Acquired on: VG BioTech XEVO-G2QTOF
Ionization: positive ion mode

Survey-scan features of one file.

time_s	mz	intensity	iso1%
83	68.996	4.9e1	-
90	201.955	1.9e2	-
185	163.039	1.2e3	-
185	164.038	1.7e2	-
186	145.023	6.6e1	-
186	355.103	1.1e2	-
195	88.111	4.3e1	-
202	163.037	4.6e2	-
211	119.050	7.5e1	-
222	117.034	4.5e1	-
227	916.253	5.4e2	-
228	818.295	5.0e1	-
245	287.055	8.3e3	-
269	836.287	1.2e2	-
273	648.211	2.4e2	-
303	527.184	1.1e2	-
304	607.147	5.4e2	33
304	481.183	3.7e1	-
304	609.176	2.8e1	-
305	509.174	2.9e2	31
305	510.173	1.4e2	-
305	625.154	1.2e2	-
305	491.173	2.3e2	-
305	608.159	1.9e2	-
306	527.207	1.4e2	-
306	528.194	5.5e1	-
310	509.168	9.5e1	-
316	591.152	8.1e2	-
316	493.185	3.0e2	-
319	493.177	1.3e2	-
319	467.169	9.3e1	-
321	511.200	1.5e2	-
328	527.199	1.6e2	47
328	481.192	1.3e2	-
330	545.214	2.6e2	-
334	481.178	6.5e1	-
351	483.201	1.7e3	-
351	529.207	1.1e3	-
351	1039.404	2.4e2	88
351	1023.386	8.3e1	-
352	531.218	8.7e1	-
352	1119.325	5.0e1	-
354	465.195	1.4e2	-
354	530.206	2.1e2	-
363	491.168	3.1e2	-
398	494.190	2.8e2	-
399	181.099	3.8e1	-
665	106.907	7.9e1	-
682	108.907	3.7e1	-
752	142.123	1.8e2	-
